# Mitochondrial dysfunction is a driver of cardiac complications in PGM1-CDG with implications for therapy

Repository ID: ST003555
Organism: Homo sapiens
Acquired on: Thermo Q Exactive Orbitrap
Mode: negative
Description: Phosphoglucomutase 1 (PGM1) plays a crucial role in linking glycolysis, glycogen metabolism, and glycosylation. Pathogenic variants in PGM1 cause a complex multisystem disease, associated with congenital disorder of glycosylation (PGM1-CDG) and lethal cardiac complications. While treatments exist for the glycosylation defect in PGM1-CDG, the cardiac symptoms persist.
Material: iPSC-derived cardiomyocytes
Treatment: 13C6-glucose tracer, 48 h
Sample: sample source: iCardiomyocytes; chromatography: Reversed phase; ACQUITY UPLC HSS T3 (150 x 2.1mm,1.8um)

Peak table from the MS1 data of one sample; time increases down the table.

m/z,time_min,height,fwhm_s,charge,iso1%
716.532,26.96,1.0e6,8,1,41
367.270,26.96,4.9e5,4,-,-
721.548,26.96,4.3e5,10,-,-
449.263,26.99,4.1e6,11,1,27
650.475,26.99,9.0e5,12,1,34
594.413,26.99,7.7e5,13,1,33
666.470,26.99,6.5e5,7,1,43
735.527,27.00,8.0e6,8,1,46
467.186,27.00,3.0e6,11,1,17
128.108,27.00,2.7e6,10,-,-
368.258,27.00,1.5e6,11,-,-
636.460,27.00,7.3e5,10,1,38
677.486,27.01,1.3e6,9,1,47
757.508,27.01,1.1e6,7,1,41
332.270,27.01,8.3e5,16,-,-
403.237,27.01,4.8e5,10,-,-
578.418,27.01,4.4e5,13,-,-
463.248,27.01,5.5e5,11,-,-
309.218,27.02,4.0e6,14,1,20
369.239,27.02,2.8e6,16,1,21
367.248,27.02,1.3e6,7,-,-
367.250,27.02,1.1e6,5,-,-
293.187,27.03,1.9e6,11,1,18
315.228,27.03,1.6e6,13,1,16
413.302,27.05,3.6e6,23,-,-
355.223,27.05,9.6e5,26,-,-
439.354,27.05,8.7e5,40,1,32
663.470,27.05,6.7e5,7,-,-
395.328,27.05,6.0e5,14,-,-
481.348,27.05,6.0e5,17,-,-
239.126,27.05,4.4e5,12,-,-
246.190,27.06,1.0e6,18,-,-
285.218,27.06,7.3e5,29,-,-
391.260,27.06,4.8e5,14,-,-
648.460,27.06,4.5e5,13,-,-
295.202,27.07,5.3e6,16,1,19
717.516,27.07,8.8e5,11,-,-
263.213,27.09,2.1e6,14,1,17
220.134,27.10,8.6e5,16,-,-
296.186,27.11,3.0e6,16,1,19
367.272,27.11,7.4e5,5,-,-
339.264,27.11,5.8e5,18,-,-
245.187,27.12,7.1e6,17,-,-
480.345,27.12,2.3e6,18,-,-
305.208,27.12,2.1e6,16,-,-
399.286,27.12,1.4e6,15,1,27
168.103,27.12,6.5e5,23,-,-
278.176,27.13,7.6e6,12,1,18
237.137,27.13,2.5e6,13,1,12
252.197,27.13,1.3e6,15,-,-
128.107,27.13,9.8e5,2,-,-
169.087,27.13,9.1e5,13,-,-
394.260,27.13,7.5e5,20,-,-
366.301,27.14,1.1e6,14,1,25
212.202,27.14,7.3e5,9,-,-
326.294,27.15,4.5e5,7,-,-
349.249,27.16,1.3e7,17,1,22
222.114,27.16,4.9e5,18,-,-
334.238,27.18,7.3e6,11,1,19
352.212,27.18,4.6e5,124,-,-
385.226,27.18,4.5e5,16,-,-
354.228,27.19,4.8e6,17,1,20
408.309,27.19,2.6e6,11,1,22
447.134,27.19,1.9e6,10,1,19
386.254,27.19,1.6e6,36,1,24
653.620,27.19,1.5e6,6,1,39
386.327,27.19,9.3e5,11,-,-
293.223,27.19,8.9e5,20,-,-
435.287,27.21,2.9e6,10,1,26
328.313,27.21,2.0e6,10,-,-
485.433,27.21,6.4e5,11,-,-
607.506,27.21,4.7e5,9,-,-
251.153,27.22,3.0e6,11,1,12
422.294,27.22,7.3e5,10,-,-
316.212,27.23,1.3e6,14,-,-
169.124,27.23,1.0e6,20,-,-
325.158,27.23,8.3e5,10,-,-
329.244,27.24,3.5e6,10,1,19
323.186,27.24,1.4e6,12,1,20
227.213,27.24,9.7e5,10,-,-
666.615,27.26,1.5e6,9,1,40
364.260,27.26,8.9e5,11,-,-
375.278,27.27,3.3e6,14,-,-
238.181,27.27,1.6e6,15,-,-
377.275,27.27,1.1e6,14,1,19
213.197,27.27,6.8e5,13,-,-
190.124,27.27,6.4e5,13,-,-
385.307,27.28,1.0e6,22,1,29
426.322,27.28,7.0e5,12,-,-
595.506,27.30,4.5e5,10,-,-
376.281,27.31,6.9e5,17,-,-
410.255,27.31,6.9e5,56,-,-
267.208,27.31,6.6e5,12,-,-
116.929,27.32,8.0e6,34,-,-
252.160,27.32,1.9e6,21,-,-
609.522,27.32,1.7e6,7,1,36
234.150,27.32,8.5e5,18,-,-
224.166,27.33,6.1e6,14,-,-
328.212,27.33,5.4e6,13,1,16
509.360,27.35,2.5e6,14,-,-
